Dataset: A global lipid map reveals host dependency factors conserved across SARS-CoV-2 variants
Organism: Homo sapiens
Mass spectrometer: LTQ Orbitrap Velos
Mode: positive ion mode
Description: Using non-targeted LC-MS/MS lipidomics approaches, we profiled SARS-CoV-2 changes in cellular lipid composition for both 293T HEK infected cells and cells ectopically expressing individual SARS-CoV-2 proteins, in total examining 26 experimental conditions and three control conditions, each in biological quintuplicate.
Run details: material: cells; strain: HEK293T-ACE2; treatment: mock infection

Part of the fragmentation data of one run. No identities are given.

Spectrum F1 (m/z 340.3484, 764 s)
256.243 / 340 | 257.229 / 999 | 258.207 / 90

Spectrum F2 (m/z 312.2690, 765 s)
213.990 / 8 | 263.898 / 5 | 312.269 / 999

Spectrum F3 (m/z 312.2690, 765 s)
134.977 / 39 | 170.104 / 33 | 228.241 / 36 | 235.198 / 34 | 242.210 / 43 | 248.104 / 36 | 251.915 / 45 | 267.136 / 89 | 270.223 / 128 | 271.187 / 52 | 276.217 / 34 | 277.273 / 260 | 294.332 / 999 | 295.196 / 500 | 295.814 / 34

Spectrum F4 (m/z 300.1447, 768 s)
182.970 / 5 | 224.923 / 5 | 300.145 / 999

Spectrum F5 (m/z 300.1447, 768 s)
100.021 / 32 | 123.041 / 97 | 125.902 / 49 | 131.048 / 32 | 199.198 / 78 | 214.068 / 57 | 225.264 / 38 | 226.201 / 37 | 242.224 / 37 | 243.050 / 41 | 246.265 / 30 | 264.251 / 197 | 282.139 / 447 | 283.121 / 999

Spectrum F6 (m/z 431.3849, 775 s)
130.992 / 141 | 159.004 / 726 | 164.942 / 416 | 177.025 / 195 | 205.093 / 115 | 257.233 / 128 | 259.033 / 100 | 263.176 / 126 | 289.141 / 157 | 311.345 / 151 | 312.352 / 106 | 326.366 / 137 | 337.934 / 101 | 343.186 / 149 | 346.098 / 177 | 371.001 / 298 | 373.811 / 144 | 375.210 / 134 | 395.381 / 314 | 411.298 / 999 | 413.294 / 730 | 414.241 / 501

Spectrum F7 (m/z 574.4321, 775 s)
399.273 / 363 | 413.309 / 446 | 427.315 / 537 | 441.326 / 433 | 455.322 / 999 | 556.171 / 68 | 557.298 / 244

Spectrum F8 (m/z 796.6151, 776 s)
184.096 / 33 | 199.122 / 104 | 227.147 / 999 | 255.201 / 200 | 737.416 / 56 | 778.745 / 31

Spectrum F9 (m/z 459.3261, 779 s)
177.154 / 55 | 239.008 / 92 | 253.058 / 33 | 295.058 / 123 | 347.205 / 158 | 403.182 / 999

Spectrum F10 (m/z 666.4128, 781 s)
284.145 / 151 | 328.201 / 89 | 380.320 / 324 | 459.255 / 257 | 473.151 / 93 | 481.392 / 82 | 487.412 / 83 | 498.269 / 86 | 499.055 / 135 | 530.216 / 108 | 543.653 / 243 | 551.596 / 100 | 553.324 / 116 | 554.459 / 192 | 608.081 / 411 | 610.364 / 999 | 613.304 / 94 | 631.356 / 199 | 646.905 / 100 | 648.335 / 343 | 649.275 / 225 | 658.037 / 225

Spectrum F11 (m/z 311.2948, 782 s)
95.133 / 549 | 111.126 / 275 | 125.098 / 301 | 135.167 / 770 | 137.015 / 273 | 165.201 / 420 | 177.046 / 403 | 191.185 / 158 | 198.235 / 149 | 207.189 / 180 | 227.279 / 274 | 241.122 / 192 | 247.235 / 576 | 253.156 / 276 | 257.220 / 142 | 265.287 / 999 | 267.247 / 297 | 268.262 / 202 | 283.224 / 208 | 293.358 / 941 | 294.237 / 256 | 311.292 / 853

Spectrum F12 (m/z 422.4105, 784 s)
136.150 / 93 | 138.079 / 58 | 223.008 / 135 | 227.212 / 55 | 236.232 / 53 | 237.197 / 55 | 239.119 / 175 | 284.218 / 60 | 294.221 / 116 | 307.160 / 50 | 329.067 / 79 | 337.335 / 124 | 344.128 / 175 | 356.036 / 67 | 364.451 / 158 | 376.403 / 142 | 381.356 / 76 | 389.392 / 109 | 402.468 / 100 | 404.381 / 551 | 405.361 / 999 | 413.338 / 132

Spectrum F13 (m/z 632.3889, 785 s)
129.023 / 43 | 130.957 / 999 | 146.979 / 86 | 197.047 / 167 | 199.051 / 86 | 207.044 / 154 | 209.006 / 146 | 225.091 / 430 | 235.161 / 782 | 251.025 / 159 | 287.139 / 61 | 301.098 / 267 | 329.209 / 316 | 405.131 / 293 | 509.277 / 67 | 537.374 / 118 | 545.308 / 42 | 571.387 / 42 | 572.400 / 192 | 573.545 / 137 | 614.331 / 165 | 621.171 / 48

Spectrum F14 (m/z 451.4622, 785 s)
125.168 / 188 | 138.962 / 184 | 171.072 / 226 | 187.078 / 397 | 211.112 / 217 | 215.060 / 316 | 289.172 / 294 | 313.203 / 169 | 316.114 / 224 | 333.180 / 120 | 353.888 / 135 | 356.846 / 139 | 361.132 / 271 | 369.271 / 155 | 387.327 / 253 | 390.990 / 281 | 391.893 / 181 | 393.142 / 381 | 407.057 / 398 | 433.463 / 999 | 434.304 / 137 | 436.329 / 225

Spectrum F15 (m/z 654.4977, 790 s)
184.074 / 999 | 185.077 / 295 | 186.078 / 154

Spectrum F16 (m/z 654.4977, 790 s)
183.975 / 999 | 184.975 / 321 | 185.992 / 150

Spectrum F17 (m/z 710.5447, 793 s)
184.071 / 361 | 185.179 / 66 | 320.797 / 90 | 342.391 / 73 | 344.290 / 65 | 396.266 / 970 | 452.300 / 156 | 469.492 / 149 | 499.183 / 77 | 525.379 / 317 | 527.468 / 60 | 569.537 / 67 | 631.445 / 290 | 634.668 / 79 | 650.238 / 89 | 651.307 / 999 | 652.233 / 220 | 656.930 / 168 | 667.018 / 59 | 676.407 / 178 | 680.910 / 150 | 692.481 / 93

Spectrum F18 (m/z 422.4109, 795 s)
123.009 / 160 | 150.138 / 123 | 165.083 / 137 | 169.028 / 76 | 184.228 / 151 | 188.238 / 66 | 202.130 / 74 | 227.111 / 66 | 230.148 / 118 | 260.054 / 81 | 273.330 / 92 | 312.207 / 86 | 318.151 / 79 | 329.365 / 195 | 348.012 / 95 | 361.432 / 124 | 362.287 / 245 | 366.148 / 66 | 380.296 / 278 | 393.051 / 171 | 404.246 / 999 | 405.330 / 538

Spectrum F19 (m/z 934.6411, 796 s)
486.184 / 138 | 518.286 / 117 | 633.436 / 116 | 679.535 / 147 | 693.282 / 484 | 731.294 / 762 | 749.391 / 999 | 783.486 / 236 | 787.443 / 498 | 805.025 / 244 | 809.748 / 327 | 820.884 / 189 | 846.549 / 106 | 861.398 / 133 | 875.588 / 213 | 876.304 / 165 | 890.558 / 360 | 899.615 / 157 | 902.329 / 128 | 903.382 / 134 | 920.657 / 743 | 924.958 / 153

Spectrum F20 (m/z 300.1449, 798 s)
222.000 / 6 | 222.913 / 6 | 300.145 / 999

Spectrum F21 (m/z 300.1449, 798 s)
82.087 / 63 | 118.094 / 50 | 128.045 / 44 | 213.248 / 32 | 215.073 / 66 | 240.776 / 144 | 254.239 / 62 | 258.268 / 54 | 264.012 / 108 | 270.175 / 32 | 283.266 / 999

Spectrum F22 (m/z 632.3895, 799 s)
131.027 / 999 | 147.062 / 71 | 197.126 / 161 | 199.049 / 58 | 207.028 / 119 | 209.131 / 233 | 223.081 / 64 | 225.059 / 324 | 235.137 / 512 | 251.103 / 732 | 301.147 / 104 | 303.104 / 58 | 329.119 / 386 | 405.291 / 478 | 466.257 / 60 | 509.363 / 137 | 537.417 / 62 | 571.490 / 94 | 573.461 / 60 | 590.785 / 46 | 614.388 / 86 | 615.286 / 109

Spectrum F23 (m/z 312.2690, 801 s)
101.114 / 92 | 121.134 / 58 | 134.965 / 96 | 142.134 / 66 | 194.123 / 61 | 200.094 / 62 | 201.248 / 121 | 203.239 / 117 | 209.118 / 52 | 240.050 / 75 | 242.177 / 89 | 249.265 / 128 | 252.134 / 156 | 266.252 / 206 | 268.171 / 98 | 270.304 / 162 | 277.335 / 251 | 280.276 / 52 | 284.191 / 67 | 285.117 / 55 | 294.331 / 973 | 295.332 / 999

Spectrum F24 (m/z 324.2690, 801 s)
85.095 / 39 | 97.126 / 49 | 111.052 / 45 | 168.046 / 116 | 181.229 / 59 | 198.147 / 94 | 200.207 / 67 | 240.280 / 132 | 242.197 / 127 | 245.233 / 50 | 263.215 / 40 | 265.126 / 79 | 268.254 / 58 | 279.148 / 47 | 280.083 / 36 | 282.330 / 107 | 288.184 / 43 | 289.325 / 326 | 304.919 / 167 | 306.330 / 524 | 307.310 / 999 | 308.030 / 41

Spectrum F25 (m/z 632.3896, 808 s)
116.966 / 33 | 131.000 / 639 | 183.998 / 88 | 193.144 / 51 | 197.117 / 157 | 199.125 / 81 | 207.156 / 83 | 209.082 / 88 | 225.154 / 88 | 235.081 / 999 | 251.096 / 328 | 287.115 / 31 | 301.098 / 154 | 311.228 / 75 | 313.293 / 52 | 327.292 / 65 | 329.210 / 175 | 405.289 / 167 | 509.287 / 139 | 537.390 / 32 | 614.544 / 130

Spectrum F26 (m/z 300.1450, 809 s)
98.945 / 5 | 105.031 / 6 | 107.974 / 6 | 144.006 / 5 | 163.858 / 6 | 264.838 / 5 | 300.145 / 999

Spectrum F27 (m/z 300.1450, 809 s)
95.132 / 107 | 103.098 / 34 | 140.139 / 62 | 165.186 / 42 | 168.195 / 58 | 182.084 / 40 | 187.153 / 37 | 199.039 / 41 | 212.227 / 44 | 240.178 / 80 | 241.135 / 51 | 244.174 / 65 | 254.139 / 140 | 255.122 / 103 | 256.236 / 71 | 258.062 / 37 | 265.198 / 78 | 266.250 / 38 | 272.168 / 80 | 282.237 / 470 | 283.245 / 999 | 288.261 / 84

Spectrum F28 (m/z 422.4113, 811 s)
133.172 / 162 | 171.108 / 162 | 256.093 / 138 | 277.208 / 123 | 280.199 / 122 | 304.174 / 134 | 308.000 / 118 | 308.783 / 214 | 319.273 / 131 | 328.040 / 335 | 339.376 / 135 | 364.254 / 688 | 365.068 / 501 | 379.375 / 118 | 387.128 / 178 | 388.139 / 127 | 390.202 / 155 | 392.354 / 136 | 393.182 / 124 | 394.284 / 308 | 404.338 / 999 | 405.373 / 903

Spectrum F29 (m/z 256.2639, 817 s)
82.074 / 54 | 85.983 / 37 | 130.018 / 126 | 142.136 / 72 | 152.064 / 230 | 160.159 / 171 | 162.152 / 389 | 163.152 / 53 | 172.103 / 92 | 180.971 / 73 | 182.117 / 273 | 192.206 / 140 | 193.952 / 38 | 195.032 / 113 | 196.057 / 999 | 197.138 / 467 | 214.950 / 179 | 215.997 / 188 | 220.121 / 31 | 221.185 / 118 | 238.195 / 774 | 239.119 / 535

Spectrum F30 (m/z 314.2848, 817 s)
56.983 / 132 | 88.117 / 96 | 142.094 / 278 | 156.128 / 54 | 160.961 / 66 | 170.188 / 54 | 205.015 / 47 | 206.254 / 167 | 214.045 / 79 | 216.183 / 193 | 232.269 / 39 | 239.243 / 49 | 240.268 / 93 | 254.076 / 327 | 255.992 / 56 | 270.206 / 42 | 272.987 / 217 | 279.287 / 227 | 282.287 / 266 | 285.272 / 143 | 296.291 / 934 | 297.183 / 999

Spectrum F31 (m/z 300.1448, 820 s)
147.081 / 5 | 169.206 / 6 | 191.937 / 6 | 224.834 / 6 | 281.172 / 5 | 300.145 / 999

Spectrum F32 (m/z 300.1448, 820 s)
109.119 / 43 | 115.075 / 74 | 117.124 / 67 | 139.094 / 55 | 160.115 / 46 | 198.198 / 174 | 200.207 / 33 | 208.148 / 58 | 217.127 / 45 | 223.239 / 67 | 237.169 / 49 | 238.166 / 81 | 240.300 / 223 | 241.059 / 45 | 254.264 / 178 | 258.109 / 78 | 264.246 / 130 | 265.193 / 84 | 270.154 / 53 | 282.318 / 681 | 283.141 / 999 | 283.746 / 207

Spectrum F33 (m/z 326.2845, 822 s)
98.049 / 5 | 122.012 / 5 | 197.942 / 5 | 285.270 / 5 | 326.285 / 999

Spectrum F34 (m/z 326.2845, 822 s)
135.162 / 100 | 136.955 / 126 | 179.989 / 101 | 183.157 / 382 | 185.170 / 118 | 211.159 / 104 | 218.243 / 86 | 221.107 / 89 | 225.153 / 142 | 229.280 / 100 | 249.167 / 80 | 251.116 / 643 | 265.277 / 128 | 267.104 / 129 | 270.171 / 100 | 281.300 / 148 | 290.209 / 362 | 298.301 / 255 | 308.186 / 999 | 309.216 / 693 | 309.951 / 130 | 318.093 / 134

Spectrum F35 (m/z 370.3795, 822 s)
158.965 / 999 | 192.835 / 428 | 193.194 / 416 | 213.871 / 470 | 308.008 / 472 | 335.361 / 473

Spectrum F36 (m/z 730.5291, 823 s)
184.074 / 999 | 185.077 / 290 | 186.078 / 111

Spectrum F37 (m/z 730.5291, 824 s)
183.977 / 999 | 184.976 / 270 | 185.958 / 134

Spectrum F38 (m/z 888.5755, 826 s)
227.223 / 90 | 228.173 / 49 | 255.213 / 85 | 448.758 / 32 | 509.290 / 67 | 548.537 / 32 | 623.549 / 56 | 630.255 / 33 | 698.699 / 35 | 716.275 / 50 | 718.116 / 37 | 751.504 / 121 | 752.572 / 999 | 774.286 / 121 | 788.446 / 69 | 794.567 / 34 | 803.731 / 40 | 825.619 / 38 | 829.625 / 52 | 830.628 / 58 | 852.837 / 58 | 872.014 / 68

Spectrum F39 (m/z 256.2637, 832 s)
110.132 / 92 | 137.152 / 33 | 138.171 / 54 | 162.082 / 792 | 163.153 / 91 | 196.114 / 361 | 197.125 / 40 | 203.211 / 39 | 212.117 / 97 | 214.058 / 183 | 220.140 / 43 | 221.261 / 175 | 238.168 / 999 | 239.201 / 968

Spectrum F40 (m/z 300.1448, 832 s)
144.828 / 6 | 233.287 / 5 | 242.270 / 5 | 265.989 / 6 | 295.000 / 5 | 300.145 / 999

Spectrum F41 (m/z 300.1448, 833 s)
124.119 / 36 | 125.105 / 60 | 150.041 / 66 | 158.937 / 80 | 166.001 / 38 | 176.174 / 55 | 191.168 / 50 | 199.075 / 61 | 210.209 / 140 | 225.051 / 76 | 239.288 / 41 | 240.074 / 140 | 241.160 / 45 | 258.269 / 160 | 264.324 / 118 | 265.214 / 196 | 282.354 / 715 | 283.301 / 999

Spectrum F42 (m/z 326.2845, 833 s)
132.906 / 5 | 172.032 / 6 | 240.921 / 7 | 270.949 / 5 | 302.361 / 5 | 326.285 / 999

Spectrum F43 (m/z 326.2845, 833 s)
170.183 / 75 | 171.181 / 142 | 181.209 / 69 | 183.226 / 159 | 193.247 / 76 | 196.219 / 152 | 209.128 / 75 | 217.181 / 118 | 221.250 / 500 | 228.205 / 153 | 233.278 / 131 | 241.242 / 141 | 244.037 / 137 | 266.258 / 235 | 268.213 / 176 | 269.987 / 166 | 273.116 / 138 | 281.263 / 130 | 284.325 / 373 | 295.326 / 79 | 308.357 / 939 | 309.280 / 999

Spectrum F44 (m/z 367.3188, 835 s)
143.010 / 12 | 147.116 / 13 | 162.794 / 12 | 235.169 / 12 | 243.754 / 12 | 245.992 / 11 | 276.712 / 12 | 286.347 / 12 | 294.322 / 11 | 326.885 / 12 | 345.763 / 11 | 349.306 / 21 | 351.715 / 12 | 367.319 / 999

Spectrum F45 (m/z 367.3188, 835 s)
107.098 / 97 | 117.085 / 69 | 129.132 / 68 | 133.108 / 99 | 177.228 / 130 | 251.162 / 123 | 255.303 / 112 | 265.239 / 84 | 272.982 / 83 | 280.092 / 66 | 284.333 / 100 | 285.259 / 139 | 291.296 / 238 | 307.236 / 123 | 308.104 / 90 | 309.134 / 266 | 311.185 / 97 | 321.262 / 125 | 324.398 / 157 | 331.402 / 95 | 349.311 / 999 | 350.426 / 307

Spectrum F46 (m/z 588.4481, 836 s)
413.292 / 214 | 427.316 / 428 | 441.286 / 999 | 455.295 / 463 | 469.346 / 655 | 570.089 / 55 | 571.257 / 70

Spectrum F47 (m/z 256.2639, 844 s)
85.069 / 34 | 102.124 / 162 | 127.106 / 96 | 140.992 / 51 | 162.024 / 205 | 179.079 / 64 | 194.177 / 78 | 194.837 / 118 | 195.978 / 954 | 200.197 / 37 | 202.106 / 83 | 214.172 / 330 | 214.998 / 175 | 220.259 / 337 | 238.281 / 999 | 239.220 / 579

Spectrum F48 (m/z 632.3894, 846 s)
130.987 / 441 | 183.987 / 86 | 193.038 / 84 | 197.129 / 192 | 207.104 / 104 | 209.126 / 49 | 221.190 / 35 | 223.106 / 68 | 225.083 / 102 | 235.039 / 999 | 251.038 / 109 | 255.243 / 143 | 301.160 / 72 | 311.150 / 89 | 327.116 / 82 | 339.190 / 126 | 355.293 / 52 | 405.149 / 112 | 407.181 / 54 | 433.174 / 55 | 509.338 / 223 | 614.336 / 301

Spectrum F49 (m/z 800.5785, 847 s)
184.057 / 769 | 222.142 / 290 | 546.493 / 443 | 564.132 / 156 | 616.684 / 188 | 622.462 / 470 | 625.152 / 238 | 644.512 / 243 | 659.588 / 215 | 664.174 / 190 | 675.925 / 150 | 676.796 / 244 | 706.605 / 591 | 721.667 / 199 | 726.532 / 150 | 740.262 / 212 | 741.581 / 610 | 742.474 / 193 | 762.575 / 195 | 781.960 / 225 | 782.607 / 999 | 786.306 / 335

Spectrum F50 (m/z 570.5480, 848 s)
121.053 / 34 | 123.035 / 62 | 135.065 / 103 | 137.122 / 43 | 149.150 / 40 | 151.162 / 46 | 158.082 / 43 | 207.145 / 50 | 225.120 / 521 | 254.237 / 214 | 272.229 / 999 | 328.318 / 155 | 371.241 / 142 | 496.461 / 111 | 514.575 / 43 | 553.355 / 95

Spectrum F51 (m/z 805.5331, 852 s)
120.966 / 215 | 138.016 / 102 | 208.000 / 32 | 225.222 / 41 | 235.994 / 999 | 570.548 / 437 | 592.532 / 69

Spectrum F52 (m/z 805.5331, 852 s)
235.862 / 477 | 570.481 / 999 | 592.540 / 81 | 620.477 / 42 | 690.513 / 323 | 707.493 / 157 | 787.751 / 48

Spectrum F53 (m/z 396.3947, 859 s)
176.119 / 59 | 186.137 / 32 | 195.084 / 49 | 242.066 / 48 | 252.240 / 47 | 256.037 / 58 | 257.127 / 41 | 290.690 / 37 | 295.356 / 43 | 298.116 / 100 | 314.191 / 76 | 340.040 / 80 | 345.255 / 80 | 352.359 / 32 | 360.371 / 208 | 376.346 / 999 | 377.182 / 50 | 378.322 / 231 | 379.249 / 130 | 394.108 / 35

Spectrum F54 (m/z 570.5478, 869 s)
121.011 / 44 | 123.059 / 51 | 135.039 / 89 | 137.144 / 56 | 149.015 / 59 | 151.127 / 36 | 163.117 / 41 | 207.217 / 42 | 225.138 / 465 | 254.279 / 205 | 272.293 / 999 | 328.388 / 143 | 371.294 / 42 | 496.553 / 117

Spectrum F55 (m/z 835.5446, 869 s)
120.966 / 95 | 168.027 / 255 | 266.004 / 999 | 570.548 / 303 | 592.529 / 49

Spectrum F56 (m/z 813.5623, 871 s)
184.059 / 97 | 198.951 / 64 | 255.204 / 52 | 448.687 / 183 | 529.761 / 56 | 549.236 / 81 | 570.454 / 380 | 630.346 / 61 | 651.661 / 104 | 671.936 / 68 | 701.627 / 999 | 713.774 / 51 | 715.541 / 266 | 766.595 / 157 | 773.618 / 67 | 774.599 / 92 | 782.733 / 222 | 786.464 / 75 | 791.102 / 60 | 795.602 / 77 | 796.736 / 88 | 800.067 / 163

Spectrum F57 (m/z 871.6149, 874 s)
228.182 / 175 | 229.054 / 91 | 255.288 / 224 | 256.322 / 172 | 258.307 / 110 | 284.287 / 82 | 302.106 / 479 | 325.397 / 90 | 389.406 / 139 | 413.282 / 94 | 506.281 / 125 | 567.496 / 85 | 570.607 / 999 | 571.687 / 462 | 582.315 / 153 | 585.348 / 84 | 611.474 / 761 | 629.113 / 102 | 699.710 / 88 | 726.442 / 140 | 839.448 / 367 | 853.491 / 93

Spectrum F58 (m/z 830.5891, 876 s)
207.971 / 148 | 227.216 / 277 | 255.141 / 999 | 256.133 / 445 | 283.207 / 679 | 284.253 / 217 | 311.245 / 727 | 355.033 / 200 | 432.161 / 112 | 528.297 / 119 | 548.190 / 160 | 571.598 / 198 | 646.540 / 242 | 717.462 / 195 | 731.694 / 120 | 743.870 / 227 | 744.650 / 114 | 748.225 / 268 | 783.481 / 139 | 813.437 / 270 | 814.215 / 716 | 815.084 / 330

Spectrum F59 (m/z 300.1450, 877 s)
94.106 / 5 | 176.997 / 5 | 181.848 / 6 | 300.145 / 999

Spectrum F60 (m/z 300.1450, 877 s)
79.039 / 31 | 128.014 / 41 | 159.112 / 72 | 168.148 / 70 | 169.090 / 36 | 169.937 / 53 | 184.185 / 40 | 198.217 / 33 | 226.161 / 219 | 241.047 / 215 | 244.183 / 52 | 254.297 / 248 | 255.289 / 153 | 258.041 / 44 | 265.262 / 145 | 270.190 / 50 | 282.281 / 682 | 283.238 / 999
